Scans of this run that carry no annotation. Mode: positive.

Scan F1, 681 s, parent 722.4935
283.2635(518),439.2046(969),440.2093(582),495.2678(8105),496.2712(2783),497.2713(701),551.3317(9619),552.3359(4248),553.3325(446),578.5300(1499),579.5309(565),607.3928(10000),608.3986(3496),609.4016(1372),663.4540(8120),664.4582(3438),665.4572(709),685.4391(2915),686.4445(1088)

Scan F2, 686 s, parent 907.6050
89.0599(670),133.0888(1511),177.1142(841),283.2646(10000),284.2675(1985),285.2794(372),311.2251(484),311.2952(8877),312.2981(2094),437.2317(425),826.5371(484),905.0455(396),907.6029(9771)

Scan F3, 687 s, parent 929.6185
87.0454(284),89.0589(859),109.1022(324),133.0851(1312),137.0590(298),177.1135(422),239.2413(312),283.2652(8687),284.2691(2354),311.2959(7896),312.2385(273),312.2993(2218),313.3038(276),375.2015(400),525.2958(338),927.1233(332),927.5710(327),927.6334(397),928.0849(298),929.6121(10000)

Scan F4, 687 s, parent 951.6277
89.0599(900),111.0458(395),113.0609(328),133.0870(1924),177.1136(413),239.2416(501),283.2656(10000),284.2698(2111),311.2961(9850),312.2984(2500),327.2943(342),331.1833(332),375.2062(332),419.2334(374),437.2440(339),481.2679(441),569.3237(367),863.5660(314),864.0756(628),949.1422(897),949.6335(470),951.6219(9614)

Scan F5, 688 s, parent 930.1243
89.0616(414),133.0879(1108),177.1135(688),243.1257(312),283.2649(7329),284.2680(1542),285.2692(306),287.1547(273),311.2966(6943),312.2979(1770),313.3008(265),927.1136(386),927.6346(366),928.1186(343),930.1136(10000)

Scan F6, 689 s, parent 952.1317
89.0599(307),133.0869(1353),177.1120(586),283.2643(6287),284.2684(1654),311.2954(7560),312.2995(2061),437.2350(235),525.2881(349),949.6465(328),950.1415(375),950.6290(254),952.1261(10000)

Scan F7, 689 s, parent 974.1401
89.0615(416),133.0872(1172),177.1108(321),283.2650(7397),284.2693(1248),311.2972(7744),312.2985(1357),313.3029(238),481.2624(290),525.2905(409),971.1547(418),971.6589(562),972.1522(296),972.5929(279),974.1390(10000)

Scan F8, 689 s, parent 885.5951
89.0594(344),133.0860(1773),134.0920(368),177.1139(562),267.2695(313),283.2645(8563),284.2709(1572),311.2962(8452),312.2986(1980),481.2639(317),525.2856(372),883.6002(368),885.5840(10000)

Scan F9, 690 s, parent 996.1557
89.0603(241),133.0871(1461),177.1130(434),283.2643(7036),284.2689(1359),287.1525(284),309.2762(245),311.2957(7734),312.2979(1440),313.2987(280),331.1699(237),525.2891(284),569.3100(290),908.1070(665),908.6064(333),993.1700(463),993.6799(444),994.1741(465),994.6122(331),996.1529(10000)

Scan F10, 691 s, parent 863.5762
89.0581(407),131.0665(443),133.0859(750),155.0694(315),177.1156(376),239.2411(430),243.1212(320),283.2643(7222),284.2688(1702),287.1484(338),311.2413(276),311.2954(8492),312.3015(1633),313.3013(353),481.2617(389),861.0921(261),863.5724(10000)

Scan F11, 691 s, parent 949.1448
89.0601(425),133.0860(1295),177.1121(543),283.2644(9873),284.2672(2034),285.2710(306),287.1481(317),311.2960(10000),312.3000(1658),313.3020(384),863.5768(336),864.0727(395),949.1459(490)

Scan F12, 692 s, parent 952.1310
89.0600(468),133.0875(720),177.1135(469),239.2393(264),283.2644(7290),284.2689(1719),285.2672(233),311.2959(7373),312.3008(1669),331.1758(221),525.2883(226),949.6449(376),950.1516(237),952.1255(10000)

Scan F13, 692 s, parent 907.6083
89.0607(454),133.0872(875),177.1123(461),283.2650(7578),284.2690(1320),311.2964(7642),312.2996(2046),331.1756(285),481.2642(280),905.1248(236),907.5984(10000)

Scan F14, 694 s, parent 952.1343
89.0604(348),133.0866(973),177.1131(547),283.2645(7200),284.2673(1405),311.2952(7485),312.2985(1912),393.2153(263),481.2653(225),525.2864(312),569.3154(296),949.1343(311),949.6446(398),950.1597(352),952.1255(10000)

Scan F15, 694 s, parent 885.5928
89.0626(424),133.0863(1444),177.1129(423),283.2643(7716),284.2690(1545),311.2960(8165),312.2995(1771),313.3002(434),331.1791(283),885.5862(10000)

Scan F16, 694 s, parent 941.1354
133.0866(1411),177.1126(858),283.2639(10000),284.2705(1765),311.2962(8999),312.3001(2468),313.2999(317),481.2641(336),525.2943(308),925.0651(398),937.0934(982),937.5883(1127),938.0955(1091),938.5923(912)

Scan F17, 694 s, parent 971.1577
89.0594(784),133.0854(1516),175.0995(305),177.1138(823),221.1393(554),283.2647(10000),284.2685(2339),311.2965(9536),312.2997(2905),313.3054(548),375.2019(322),481.2650(398),525.2886(466),569.3068(305),885.5853(897),886.0804(491),886.5896(656),962.6497(326),971.1613(399)

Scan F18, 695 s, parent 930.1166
89.0609(674),133.0863(1263),177.1129(470),283.2648(6921),284.2668(1476),311.2960(7713),312.3005(1847),313.3017(406),927.1375(373),927.6327(296),930.1133(10000)

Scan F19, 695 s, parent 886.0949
89.0604(283),133.0866(1023),177.1137(354),283.2642(7349),284.2680(1427),287.1477(269),311.2962(7397),312.2994(1742),313.3040(354),883.6066(406),886.0884(10000)

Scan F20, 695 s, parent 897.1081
89.0600(320),133.0882(1064),177.1124(395),283.2644(9160),284.2675(2092),311.2957(10000),312.3000(2979),393.2135(345),481.2654(321),525.2888(398),893.0643(555),893.5565(960),894.0764(553),894.5609(634),895.0720(358)

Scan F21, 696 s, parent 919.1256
89.0605(413),133.0861(1483),177.1126(341),239.2408(386),267.2686(318),283.2647(10000),284.2684(2200),287.1514(352),311.2969(8979),312.2991(2278),313.3039(391),525.2896(384),902.5618(335),915.0727(709),915.5831(1492),916.0803(610),916.5783(559)

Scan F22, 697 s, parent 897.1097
89.0592(439),133.0855(1201),283.2648(9927),284.2688(2874),311.2953(10000),312.2981(2561),313.2987(472),393.2079(323),419.2318(315),437.2403(368),481.2652(475),525.2918(479),881.5385(466),893.0734(905),893.5615(1154),894.0593(734),894.5669(658),895.0610(338)

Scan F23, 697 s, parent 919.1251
89.0620(405),133.0864(1238),177.1126(422),283.2643(9580),284.2682(1937),285.2712(394),311.2960(10000),312.2981(2417),313.3035(346),393.2147(306),902.5592(331),915.0769(717),915.5802(883),916.0819(699),916.5816(659),917.0818(451)

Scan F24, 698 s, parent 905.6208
89.0605(318),133.0846(1120),177.1126(599),283.2643(10000),284.2695(2123),311.2960(9414),312.2995(2245),331.1786(300),525.2882(432),905.6257(309)

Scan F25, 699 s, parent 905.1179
133.0869(1095),177.1137(590),283.2642(9424),284.2685(1948),311.2958(10000),312.3001(2053),481.2628(331),525.2867(331),819.5474(336),820.0530(328)

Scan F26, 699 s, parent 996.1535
89.0593(375),133.0879(639),177.1116(238),283.2635(5615),284.2690(1167),309.2816(349),311.2964(6270),312.3011(1294),313.2994(246),393.2115(224),481.2676(266),525.2888(415),569.3206(238),615.4441(298),657.3693(272),908.0931(288),908.5993(266),993.1613(278),993.6808(226),994.1779(405),996.1511(10000)

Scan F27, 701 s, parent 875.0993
89.0623(381),133.0860(1234),177.1117(720),283.2646(9585),284.2671(2764),311.2960(10000),312.2969(2158),313.2992(486),349.1870(370),393.2097(321),481.2684(627),483.3633(451),525.2936(345),703.5112(349),858.5271(744),859.0383(705),859.5327(427),871.0447(839),871.5537(1664),872.0496(1548),872.5667(899),873.0486(384)

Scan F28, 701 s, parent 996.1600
89.0607(677),133.0868(1253),177.1139(498),283.2652(8093),284.2677(1410),311.2957(6459),312.2991(1552),313.3013(375),331.1730(273),393.2140(262),481.2603(378),525.2889(572),569.3177(519),908.0984(270),993.1702(627),993.6771(357),996.1518(10000)

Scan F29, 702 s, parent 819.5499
89.0587(236),133.0875(388),177.1116(256),239.2372(255),283.2639(3950),284.2668(1022),285.2766(193),311.2950(4307),312.2993(1285),313.2893(170),393.2085(170),437.2320(163),481.2591(193),819.5443(10000)

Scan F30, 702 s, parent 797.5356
133.0855(629),283.2643(4309),284.2647(1228),311.2964(4292),312.3005(657),794.5153(323),795.5273(278),797.5315(10000)

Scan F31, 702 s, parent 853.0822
81.0705(314),89.0580(373),133.0848(742),261.1305(439),283.2644(10000),284.2678(1769),311.2951(9082),312.2975(1578),437.2344(493),481.2625(442),499.3561(402),775.5308(545),829.4530(409),836.5172(362),837.0167(720),837.5171(395),849.0420(676),849.5334(1031),850.0405(1068),850.5462(829),851.0225(333),851.5325(537)

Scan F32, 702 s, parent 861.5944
89.0611(465),109.1004(421),133.0863(1503),243.1248(387),283.2646(8633),284.2688(1489),311.2947(10000),312.2979(1647),313.3020(303),331.1740(308),375.2066(319),437.2389(342),481.2635(601),775.5267(442),776.0192(612)

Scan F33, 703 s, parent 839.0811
89.0609(414),133.0866(1400),177.1125(627),283.2643(8662),284.2697(1808),287.1491(370),311.2957(10000),312.2994(2192),331.1779(301),438.2339(322),481.2615(548),483.3636(319)

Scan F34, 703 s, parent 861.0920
89.0596(1070),133.0853(817),177.1114(546),239.2350(435),283.2645(10000),284.2673(1964),311.2951(9546),312.2991(2241),393.2140(321),481.2643(675),525.2889(592),775.5188(580),776.0313(465),776.5246(333)

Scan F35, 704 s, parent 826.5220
95.0863(638),133.0866(1467),207.0170(529),251.0448(463),283.2658(8162),284.2705(1792),295.0699(944),311.2979(10000),312.2976(752),339.0941(547),797.5246(999),798.0361(722),824.5176(686),826.5260(8883)

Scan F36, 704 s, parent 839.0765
87.0424(369),133.0873(1426),155.0729(435),177.1108(388),239.2379(393),283.2647(9116),284.2682(1617),285.2699(814),311.2973(10000),312.2984(3245),331.1813(453),375.2007(407),393.2110(411),437.2346(748),481.2589(486),525.2897(668),527.3927(397)

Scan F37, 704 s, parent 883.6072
133.0860(872),177.1131(508),283.2643(10000),284.2696(1763),285.2697(386),311.2957(9102),312.3006(2106),331.1788(355),375.2089(450),437.2357(377),481.2625(493),525.2894(551),527.3942(309),797.5400(579),798.0268(1206),798.5344(720),858.5377(370),883.6164(465)

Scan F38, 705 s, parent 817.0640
109.1040(432),133.0875(1055),177.1144(1179),283.2644(8706),284.2707(2111),309.2816(422),311.2956(10000),312.2949(1770),331.1768(396),437.2357(391),814.5345(479),815.0319(648)

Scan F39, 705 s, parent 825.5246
133.0858(1094),251.0416(659),283.2626(6987),284.2674(839),311.2967(7671),312.3015(1671),383.1191(626),427.1492(683),797.5400(872),798.0334(634),821.5483(774),825.5209(10000)

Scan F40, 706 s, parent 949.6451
89.0619(411),95.0511(393),133.0851(2039),177.1115(658),283.2635(9980),284.2667(2385),287.1584(471),311.2957(10000),312.3004(2463),437.2346(393),481.2613(439),525.2960(667),569.3125(562),587.4177(347),863.5704(1069),864.0627(1627),864.5857(1481),865.0845(790),925.5818(416),949.6469(489)

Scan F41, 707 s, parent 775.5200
283.2630(2759),284.2680(344),311.2937(1610),312.2988(408),775.5207(10000)

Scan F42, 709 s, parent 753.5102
283.2635(1688),311.2958(2032),753.5068(10000)

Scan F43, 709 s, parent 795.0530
283.2647(9854),284.2706(1071),311.2955(10000),312.3004(3384),525.2917(1036),793.4979(2301)

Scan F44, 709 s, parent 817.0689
177.1149(1083),283.2652(10000),284.2691(2539),311.2976(7554),312.2977(3157),481.2679(939),731.9742(1022),814.5444(1517),815.0369(1279)

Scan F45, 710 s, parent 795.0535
133.0861(2458),283.2644(10000),284.2634(2107),311.2955(8657),312.3001(1969),793.4951(3220)

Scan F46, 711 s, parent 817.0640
115.9649(1323),283.2642(10000),284.2661(1985),311.2955(7788),312.3017(2693),731.9915(1248),814.5332(2751),815.0383(2496),815.5316(2271)

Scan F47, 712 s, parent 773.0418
283.2659(7710),311.2977(10000),312.3016(1769)

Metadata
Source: Leptospira
MS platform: maXis
Study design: Three Leptospira strains were grown in two media, a minimal medium and a medium with vitamin B12, to compare their metabolite profiles. Blanks and standard mixes were run alongside the cultures.
Medium: medium with vitamin B12
Strain: Paris
Method: C18 LC-MS/MS positive mode, maXis
Dataset: Leptospira-media-test
